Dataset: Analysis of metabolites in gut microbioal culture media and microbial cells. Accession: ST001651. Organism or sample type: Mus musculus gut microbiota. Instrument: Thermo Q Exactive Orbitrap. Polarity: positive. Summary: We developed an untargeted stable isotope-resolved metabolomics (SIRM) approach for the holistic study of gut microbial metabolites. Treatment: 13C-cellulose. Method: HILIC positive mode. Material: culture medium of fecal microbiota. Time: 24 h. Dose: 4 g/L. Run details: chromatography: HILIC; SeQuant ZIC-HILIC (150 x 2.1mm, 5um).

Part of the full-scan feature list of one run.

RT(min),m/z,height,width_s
6.03,249.098,9.7e5,11
6.03,82.066,6.3e5,13
6.05,132.143,3.1e6,14
6.05,434.180,2.4e6,19
6.05,388.174,1.8e6,23
6.05,174.123,1.3e6,10
6.05,106.999,1.1e6,13
6.05,355.197,9.1e5,24
6.05,195.062,7.7e5,10
6.05,162.134,6.4e5,11
6.05,78.968,5.9e5,11
6.07,132.059,1.2e6,10
6.07,357.212,1.1e6,16
6.07,195.112,1.0e6,21
6.07,344.181,1.0e6,21
6.07,425.741,9.8e5,11
6.07,235.082,7.5e5,10
6.07,253.106,6.5e5,11
6.07,86.177,4.6e5,50
6.10,144.081,3.0e6,13
6.10,179.092,8.7e5,21
6.10,172.071,8.1e5,9
6.10,86.102,7.2e5,17
6.10,604.295,5.5e5,16
6.10,665.311,4.8e5,9
6.12,427.149,7.0e5,21
6.12,131.951,6.6e5,13
6.12,260.139,5.5e5,13
6.14,362.137,1.3e6,16
6.14,289.096,1.1e6,27
6.14,120.093,1.0e6,7
6.14,310.077,8.5e5,10
6.14,523.242,7.9e5,9
6.14,441.171,5.3e5,6
6.14,354.990,5.0e5,9
6.17,257.080,3.4e6,13
6.17,193.170,2.8e6,14
6.17,388.153,1.6e6,14
6.17,155.045,1.4e6,13
6.17,347.192,1.4e6,14
6.17,571.308,1.3e6,11
6.17,171.091,1.2e6,13
6.17,169.076,1.1e6,10
6.17,211.075,8.3e5,16
6.17,114.092,7.2e5,19
6.17,287.105,7.2e5,13
6.17,446.223,5.7e5,16
6.17,235.118,5.4e5,13
6.17,268.121,5.3e5,11
6.17,161.136,4.8e5,16
6.19,124.059,1.6e6,16
6.19,119.016,1.0e6,9
6.19,238.079,7.7e5,16
6.22,137.027,1.8e6,9
6.22,88.076,1.6e6,9
6.22,130.050,1.5e6,7
6.22,388.272,1.4e6,6
6.22,215.102,1.1e6,11
6.22,138.018,6.4e5,13
6.22,644.302,5.0e5,9
6.24,273.090,1.9e6,9
6.24,144.065,1.7e6,16
6.24,162.076,1.4e6,11
6.24,162.022,1.1e6,19
6.24,274.204,1.0e6,6
6.24,320.112,9.9e5,11
6.24,175.017,9.9e5,11
6.24,333.176,6.7e5,9
6.24,315.111,6.7e5,10
6.24,374.021,6.6e5,6
6.24,346.196,6.5e5,9
6.24,258.084,6.1e5,11
6.24,239.168,5.9e5,6
6.24,309.090,5.5e5,6
6.24,220.118,4.9e5,7
6.24,260.067,4.6e5,13
6.24,410.202,4.5e5,7
6.26,307.095,2.5e6,11
6.26,198.087,2.2e6,9
6.26,449.169,1.8e6,10
6.26,200.094,1.6e6,7
6.26,267.100,1.4e6,9
6.26,283.128,1.0e6,11
6.26,248.112,1.0e6,7
6.26,161.092,8.3e5,11
6.26,303.100,6.1e5,7
6.26,391.977,5.9e5,6
6.26,212.037,5.2e5,7
6.26,140.053,4.4e5,11
6.29,107.049,4.1e6,27
6.29,479.179,2.9e6,9
6.29,289.085,2.6e6,13
6.29,317.134,2.0e6,7
6.29,232.129,1.7e6,7
6.29,360.187,1.5e6,9
6.29,445.192,1.5e6,7
6.29,339.100,1.4e6,7
6.29,294.154,1.4e6,7
6.29,303.979,1.3e6,7
6.29,159.076,1.3e6,14
6.29,196.097,1.2e6,7
6.29,279.133,9.7e5,9
6.29,222.087,9.5e5,9
6.29,350.014,7.6e5,7
6.29,178.061,7.1e5,9
6.29,226.107,6.8e5,17
6.29,427.988,6.6e5,6
6.29,472.203,6.4e5,9
6.29,191.102,6.2e5,6
6.29,229.143,5.9e5,6
6.29,296.134,5.7e5,11
6.29,111.055,5.5e5,10
6.29,362.191,5.4e5,11
6.29,102.038,4.8e5,7
6.31,130.050,5.1e6,7
6.31,124.052,3.0e6,9
6.31,120.093,2.2e6,10
6.31,416.147,1.5e6,14
6.31,337.967,1.4e6,7
6.31,473.169,1.3e6,7
6.31,371.126,1.3e6,7
6.31,538.261,1.3e6,7
6.31,126.055,1.2e6,21
6.31,281.124,1.2e6,10
6.31,323.952,1.1e6,6
6.31,507.157,1.0e6,11
6.31,211.133,8.8e5,7
6.31,310.118,7.8e5,9
6.31,267.133,6.6e5,13
6.31,248.103,6.4e5,6
6.31,415.217,6.1e5,16
6.31,148.060,5.9e5,13
6.31,305.062,5.3e5,13
6.31,547.249,5.1e5,6
6.33,95.061,3.0e6,9
6.33,323.072,2.7e6,10
6.33,720.366,2.4e6,9
6.33,566.210,1.2e6,7
6.33,354.165,7.2e5,9
6.33,429.197,6.2e5,10
6.33,245.149,5.3e5,4
6.36,123.059,2.0e6,9
6.36,441.233,1.7e6,40
6.36,141.055,1.5e6,6
6.36,239.114,1.0e6,10
6.36,158.027,9.4e5,39
6.36,587.403,8.3e5,6
6.36,326.134,7.7e5,11
6.36,256.092,7.6e5,9
6.36,433.228,6.5e5,10
6.36,341.028,6.3e5,7
6.36,82.053,5.9e5,7
6.36,279.108,5.0e5,6
6.38,289.118,4.8e6,9
6.38,208.060,4.3e6,9
6.38,275.102,3.4e6,7
6.38,191.048,2.8e6,9
6.38,396.017,2.7e6,7
6.38,146.081,2.4e6,10
6.38,229.118,2.0e6,10
6.38,291.979,1.9e6,7
6.38,358.985,1.8e6,7
6.38,229.096,1.8e6,7
6.38,385.171,1.7e6,10
6.38,198.076,1.6e6,9
6.38,305.995,1.6e6,7
6.38,300.118,1.6e6,9
6.38,240.965,1.5e6,7
6.38,168.065,1.3e6,9
6.38,162.055,1.3e6,7
6.38,221.113,1.2e6,10
6.38,271.128,1.2e6,7
6.38,160.043,1.2e6,10
6.38,241.118,1.2e6,9
6.38,202.071,1.1e6,9
6.38,258.108,9.8e5,9
6.38,367.098,9.5e5,7
6.38,245.095,9.5e5,17
6.38,304.033,8.8e5,9
6.38,183.091,8.7e5,7
6.38,339.165,8.4e5,6
6.38,247.128,8.1e5,14
6.38,327.165,7.9e5,10
6.38,189.087,7.8e5,14
6.38,569.291,7.7e5,13
6.38,399.070,6.9e5,9
6.38,431.158,6.8e5,4
6.38,301.085,6.6e5,14
6.38,295.128,5.6e5,13
6.38,231.133,5.5e5,14
6.38,378.132,4.7e5,7
6.38,281.113,4.6e5,11
6.38,172.060,4.6e5,10
6.38,203.048,4.6e5,9
6.41,150.058,4.4e6,7
6.41,209.086,4.3e6,7
6.41,157.061,4.3e6,7
6.41,154.050,3.9e6,9
6.41,224.077,3.8e6,7
6.41,132.011,3.5e6,9
6.41,450.135,3.3e6,10
6.41,286.023,3.3e6,9
6.41,231.110,3.2e6,7
6.41,196.060,2.6e6,7
6.41,328.149,2.5e6,7
6.41,360.005,2.5e6,7
6.41,164.037,2.0e6,9
6.41,257.113,1.9e6,10
6.41,196.055,1.8e6,7
6.41,139.050,1.7e6,7
6.41,217.118,1.7e6,9
6.41,190.107,1.6e6,9
6.41,187.071,1.6e6,10
6.41,169.061,1.6e6,9
6.41,221.092,1.5e6,10
6.41,213.087,1.5e6,9
6.41,401.202,1.5e6,16
6.41,133.032,1.5e6,7
6.41,431.213,1.5e6,26
6.41,198.022,1.2e6,7
6.41,215.085,1.2e6,7
6.41,201.087,1.2e6,7
6.41,245.113,1.1e6,10
6.41,376.153,1.1e6,11
6.41,502.249,1.1e6,9
6.41,333.111,1.1e6,7
6.41,236.058,1.1e6,7
6.41,269.113,1.0e6,7
6.41,318.042,1.0e6,7
6.41,288.030,1.0e6,7
6.41,330.165,9.7e5,27
6.41,114.055,9.7e5,7
6.41,276.064,9.4e5,7
6.41,348.122,9.3e5,10
6.41,344.126,9.2e5,9
6.41,214.082,9.0e5,10
6.41,231.097,9.0e5,10
6.41,212.103,8.3e5,27
6.41,353.145,7.8e5,6
6.41,315.154,7.6e5,6
6.41,321.111,7.6e5,7
6.41,174.076,7.5e5,7
6.41,245.059,7.5e5,6
6.41,200.021,7.4e5,6
6.41,156.077,7.2e5,7
6.41,189.033,7.2e5,17
6.41,374.137,7.0e5,14
6.41,227.102,6.9e5,10
6.41,276.098,6.9e5,7
6.41,274.139,6.9e5,9
6.41,267.108,6.7e5,11
6.41,278.114,6.4e5,7
6.41,203.038,6.3e5,6
6.41,331.974,5.9e5,7
6.41,110.072,5.8e5,10
6.41,294.057,5.7e5,11
6.41,253.118,5.6e5,9
6.41,311.123,5.4e5,6
6.41,122.097,5.4e5,17
6.41,372.176,5.3e5,10
6.41,321.935,5.2e5,9
6.41,390.179,5.2e5,9
6.41,333.981,5.0e5,7
6.41,239.102,5.0e5,13
6.41,348.175,4.8e5,13
6.41,242.113,4.8e5,14
6.41,393.176,4.5e5,10
6.41,188.128,4.4e5,13
6.41,84.045,4.4e5,14
6.41,301.139,4.3e5,10
6.41,254.113,4.3e5,16
6.43,177.033,3.8e6,9
6.43,381.187,2.9e6,16
6.43,175.071,2.6e6,9
6.43,234.097,2.5e6,7
6.43,179.047,2.2e6,7
6.43,194.048,2.2e6,7
6.43,289.139,2.1e6,11
6.43,203.085,1.9e6,9
6.43,119.016,1.9e6,7
6.43,161.037,1.9e6,9
6.43,455.213,1.5e6,9
6.43,145.061,1.5e6,9
6.43,173.056,1.3e6,6
6.43,158.045,1.3e6,7
6.43,215.102,1.1e6,20
6.43,201.123,1.0e6,20
6.43,253.129,9.6e5,16
6.43,362.012,8.9e5,6
6.43,167.081,8.8e5,6
6.43,589.281,8.5e5,11
6.43,182.960,8.2e5,10
6.43,142.050,8.0e5,10
6.43,280.138,7.1e5,9
6.43,158.081,6.1e5,7
6.43,349.106,5.6e5,7
6.43,190.082,5.5e5,7
6.43,254.102,5.2e5,11
6.43,178.071,4.9e5,6
6.43,328.197,4.9e5,13
6.43,251.114,4.5e5,23
6.43,445.228,4.5e5,7
6.43,112.076,4.5e5,7
6.43,242.150,4.4e5,27
6.45,188.070,4.6e6,9
6.45,205.097,4.5e6,10
6.45,260.196,3.6e6,10
6.45,302.134,3.2e6,11
6.45,145.007,3.0e6,9
6.45,143.045,1.9e6,9
6.45,90.055,1.7e6,10
6.45,275.069,1.7e6,9
6.45,70.066,1.4e6,10
6.45,131.081,1.3e6,9
6.45,285.039,1.1e6,6
6.45,248.058,1.0e6,14
6.45,389.221,9.9e5,11
6.45,160.060,9.4e5,9
6.45,159.092,9.3e5,10
6.45,101.024,9.0e5,6
6.45,203.139,7.8e5,9
6.45,146.060,7.6e5,11
6.45,239.139,7.5e5,17
6.45,225.098,6.1e5,11
6.45,134.081,6.1e5,7
6.45,204.087,5.4e5,13
6.45,136.076,4.8e5,10
6.45,142.086,4.7e5,9
6.48,100.040,4.8e6,9
6.48,173.092,4.0e6,11
6.48,188.091,2.8e6,10
6.48,74.097,2.7e6,24
6.48,225.087,2.7e6,9
6.48,118.050,2.1e6,9
6.48,255.145,1.2e6,11
6.48,203.102,1.1e6,26
6.48,263.113,1.1e6,13
6.48,300.191,1.1e6,17
6.48,238.093,9.2e5,7
6.48,133.061,7.8e5,10
6.48,226.155,7.5e5,10
6.48,258.181,6.1e5,9
6.48,165.096,5.7e5,10
6.48,147.086,4.9e5,9
6.48,294.165,4.8e5,9
6.50,121.096,3.2e6,9
6.50,212.139,2.1e6,11
6.50,219.080,1.5e6,13
6.50,160.006,1.5e6,14
6.50,335.116,9.8e5,11
6.50,164.045,6.6e5,7
6.50,286.175,5.6e5,17
6.50,304.149,4.8e5,33
6.50,240.097,4.8e5,13
6.50,223.082,4.7e5,7
6.50,159.022,4.4e5,9
6.50,270.108,4.3e5,14
6.53,178.017,3.6e6,13
6.53,194.081,3.6e6,10
6.53,86.061,1.7e6,10
6.53,275.123,1.3e6,20
6.53,331.160,1.1e6,14
6.53,487.177,1.1e6,10
6.53,248.095,1.0e6,10
6.53,288.191,8.9e5,17
6.53,138.091,8.8e5,37
6.53,148.076,6.4e5,9
6.53,187.053,5.0e5,19
6.53,454.264,4.9e5,11
6.55,244.092,5.0e6,13
6.55,200.175,1.4e6,17
6.55,114.058,5.4e5,13
6.55,492.193,4.6e5,9
6.57,113.035,1.1e6,9
6.57,360.187,4.7e5,11
6.60,205.101,1.7e6,7
6.60,234.079,7.5e5,16
6.60,183.030,5.6e5,9
6.60,409.069,5.3e5,14
6.60,375.205,5.2e5,16
6.60,207.097,5.1e5,10
6.60,157.097,5.0e5,21
6.60,95.024,5.0e5,7
6.60,217.154,4.7e5,11
6.60,331.208,4.5e5,10
6.60,70.066,4.4e5,4
6.62,118.962,2.4e6,10
6.62,277.139,2.1e6,21
6.62,213.123,1.7e6,19
6.62,136.972,1.6e6,10
6.62,424.131,1.5e6,7
6.62,387.186,1.5e6,29
6.62,200.103,1.5e6,16
6.62,319.160,1.3e6,11
6.62,213.098,1.3e6,19
6.62,390.197,1.0e6,9
6.62,265.090,1.0e6,14
6.62,249.109,9.8e5,11
6.62,272.123,9.8e5,11
6.62,257.124,8.4e5,11
